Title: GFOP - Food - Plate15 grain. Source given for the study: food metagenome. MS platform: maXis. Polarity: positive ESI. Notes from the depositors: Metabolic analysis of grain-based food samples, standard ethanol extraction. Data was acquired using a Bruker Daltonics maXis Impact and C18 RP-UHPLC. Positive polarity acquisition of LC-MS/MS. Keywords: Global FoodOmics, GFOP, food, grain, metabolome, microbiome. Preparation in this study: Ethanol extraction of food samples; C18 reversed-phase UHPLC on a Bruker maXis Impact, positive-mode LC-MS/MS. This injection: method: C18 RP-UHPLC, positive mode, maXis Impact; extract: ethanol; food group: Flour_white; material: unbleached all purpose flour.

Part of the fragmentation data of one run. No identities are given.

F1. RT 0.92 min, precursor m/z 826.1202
mass: [188.0709, 189.0745, 203.0538, 205.0979, 206.1008, 540.0090, 622.0283, 623.0343, 624.0364, 644.0100]
relInt: [23, 3, 7, 14, 2, 1, 100, 15, 2, 3]

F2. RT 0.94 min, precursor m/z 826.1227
mass: [159.0918, 188.0709, 189.0727, 203.0534, 205.0966, 206.0997, 622.0287, 623.0323, 624.0361, 644.0110]
relInt: [1, 28, 3, 5, 15, 3, 100, 16, 3, 2]

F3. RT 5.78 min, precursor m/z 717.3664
mass: [261.2180, 353.2682, 358.1631, 358.6642, 555.3146, 556.3126, 715.3528, 717.3682]
relInt: [2, 1, 1, 1, 5, 1, 10, 100]

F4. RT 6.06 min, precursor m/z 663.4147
mass: [241.1163, 259.1196, 335.2189, 351.1853, 352.1875, 357.2011, 369.1953, 370.1977, 387.2062, 622.0280, 663.4130]
relInt: [2, 4, 11, 100, 24, 4, 94, 19, 3, 44, 14]

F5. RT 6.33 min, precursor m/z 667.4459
mass: [241.1128, 259.1220, 337.2337, 353.2004, 354.2061, 355.2032, 359.2179, 371.2112, 372.2150, 373.2138, 375.2052, 389.2209, 390.2256, 622.0264, 623.0401, 667.4443]
relInt: [2, 5, 2, 25, 5, 1, 2, 100, 19, 3, 2, 22, 4, 9, 1, 20]

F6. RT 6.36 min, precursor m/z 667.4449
mass: [241.1111, 259.1194, 260.1250, 277.0930, 337.2334, 351.2153, 352.1946, 353.1999, 354.2039, 355.1955, 358.1605, 359.2161, 371.2104, 372.2153, 373.2195, 389.2199, 390.2231, 394.2205, 622.0301, 623.0270, 667.4463]
relInt: [1, 3, 2, 1, 2, 2, 1, 39, 11, 1, 1, 1, 100, 19, 2, 13, 3, 2, 13, 2, 25]

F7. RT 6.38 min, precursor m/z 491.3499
mass: [81.0738, 95.0848, 109.0993, 123.1184, 173.1314, 247.0884, 259.0843, 259.1189, 261.2202, 277.0966, 279.2317, 280.2344, 334.2298, 334.7263, 335.1919, 353.2006, 354.2016, 371.2105, 372.2170, 373.2127, 375.2043, 389.2188]
relInt: [3, 4, 5, 4, 3, 3, 18, 3, 5, 8, 24, 4, 13, 4, 6, 89, 16, 100, 20, 4, 4, 5]

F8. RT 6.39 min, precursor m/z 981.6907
mass: [353.2006, 354.2043, 357.2003, 359.2173, 371.2105, 372.2130, 373.2147, 389.2213, 667.4455, 668.4492, 669.4505, 670.4510, 671.4388]
relInt: [19, 3, 1, 19, 30, 6, 1, 1, 100, 40, 9, 1, 2]

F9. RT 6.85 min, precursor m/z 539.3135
mass: [104.1081, 146.9825, 337.2745, 483.2478, 484.2524, 502.3326, 537.3024, 539.3094]
relInt: [3, 5, 4, 36, 7, 2, 100, 7]

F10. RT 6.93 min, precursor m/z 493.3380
mass: [86.0965, 95.0872, 104.1045, 123.1166, 124.9999, 137.1314, 184.0375, 184.0735, 185.0771, 221.2238, 239.2375, 240.2376, 257.2467, 313.2721, 314.2785]
relInt: [3, 8, 3, 3, 4, 3, 3, 100, 5, 3, 23, 5, 4, 28, 6]

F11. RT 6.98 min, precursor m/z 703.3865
mass: [541.3348, 644.0104, 701.3722, 703.3865]
relInt: [6, 7, 26, 100]

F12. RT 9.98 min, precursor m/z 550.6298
mass: [282.2799, 296.2586, 494.0091, 550.6276]
relInt: [6, 5, 5, 100]
